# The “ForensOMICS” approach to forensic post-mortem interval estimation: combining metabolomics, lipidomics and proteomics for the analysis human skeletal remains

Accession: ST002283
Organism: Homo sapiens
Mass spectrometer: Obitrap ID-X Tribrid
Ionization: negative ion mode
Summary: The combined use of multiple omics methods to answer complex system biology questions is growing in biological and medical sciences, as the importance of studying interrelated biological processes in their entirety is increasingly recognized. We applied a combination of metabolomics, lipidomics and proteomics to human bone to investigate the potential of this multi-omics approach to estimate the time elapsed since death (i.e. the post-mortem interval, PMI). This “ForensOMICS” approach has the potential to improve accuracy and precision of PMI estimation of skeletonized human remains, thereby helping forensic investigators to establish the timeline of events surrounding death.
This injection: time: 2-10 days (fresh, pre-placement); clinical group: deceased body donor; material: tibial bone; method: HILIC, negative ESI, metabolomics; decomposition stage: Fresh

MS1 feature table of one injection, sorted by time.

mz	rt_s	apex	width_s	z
463.341	125	5.0e4	6	1
513.305	125	5.0e4	9	1
919.640	125	5.0e4	5	1
772.417	125	4.9e4	6	1
1067.997	125	4.0e4	5	-
553.125	125	3.8e4	6	-
598.002	125	3.6e4	6	-
354.217	125	3.6e4	8	-
389.196	125	3.3e4	4	-
805.554	125	5.7e4	6	-
390.890	125	5.6e4	25	-
711.466	125	4.8e4	18	-
743.492	125	4.6e4	6	1
440.887	125	3.5e4	18	-
737.482	125	3.3e4	11	1
433.279	126	8.9e4	7	1
579.008	126	4.9e4	5	-
1066.993	127	1.4e5	6	-
363.219	127	7.9e4	4	1
642.004	127	7.2e4	5	-
458.878	127	6.0e4	22	-
658.993	127	3.6e4	5	-
422.217	127	3.3e4	3	-
417.284	127	9.1e4	8	1
509.287	127	5.2e4	7	1
506.287	127	4.9e4	7	1
827.448	127	4.0e4	10	-
649.087	127	3.5e4	7	1
522.282	128	5.8e4	9	-
713.475	128	5.1e4	7	-
395.198	128	5.0e4	5	-
727.496	128	4.7e4	9	-
629.515	128	4.6e4	14	1
613.110	128	4.5e4	6	1
730.328	128	3.8e4	28	-
741.476	128	3.5e4	18	-
585.362	128	3.3e4	6	-
467.300	128	4.4e4	7	1
743.602	128	3.2e4	6	-
512.297	129	1.3e5	5	-
703.443	129	5.1e4	8	-
662.991	129	1.1e5	6	1
697.991	129	9.6e4	6	1
794.978	129	6.6e4	6	1
391.224	129	4.8e4	5	1
748.988	129	3.9e4	6	-
495.047	129	3.2e4	10	-
433.101	129	2.9e4	5	-
481.352	130	1.5e5	6	1
553.372	130	4.0e4	9	-
676.105	130	3.9e4	7	1
655.066	130	3.7e4	12	1
659.115	131	1.2e5	5	1
415.316	131	1.0e5	5	1
420.049	131	8.5e4	8	-
583.117	131	7.6e4	5	1
649.011	131	5.5e4	5	-
579.388	131	4.8e4	9	-
606.300	131	4.0e4	7	-
773.093	131	3.8e4	8	1
573.088	131	3.6e4	4	1
610.975	131	3.6e4	7	-
727.103	131	3.0e4	6	1
571.382	131	2.9e4	9	-
465.321	131	5.5e4	9	-
442.892	131	5.0e4	25	-
600.108	131	3.2e4	7	1
479.016	131	3.0e4	6	1
576.861	132	3.9e4	12	-
670.972	132	3.8e4	6	-
416.336	132	3.1e4	3	-
500.276	132	5.6e4	5	1
644.849	132	3.4e4	19	-
651.472	132	3.3e4	6	1
365.234	132	3.2e4	6	-
700.303	133	5.1e4	6	-
520.848	133	4.3e4	19	-
751.497	133	3.8e4	15	-
594.852	133	3.6e4	21	-
541.373	133	3.5e4	7	-
707.390	133	3.2e4	6	-
447.310	133	3.2e4	5	-
632.316	133	9.4e4	6	1
666.982	133	6.8e4	7	-
421.046	133	5.7e4	8	-
395.242	133	4.9e4	5	-
357.299	133	3.6e4	6	-
495.330	133	3.4e4	11	-
511.362	133	3.1e4	9	-
747.988	133	3.1e4	6	-
375.165	133	2.9e4	5	-
466.301	134	5.1e4	26	-
429.284	134	4.0e4	7	-
624.991	134	2.9e4	5	-
407.242	135	6.0e4	6	-
588.836	135	3.5e4	22	-
430.352	135	3.4e4	5	-
712.987	135	3.1e4	8	-
409.261	135	2.9e4	4	-
412.121	136	4.9e4	31	-
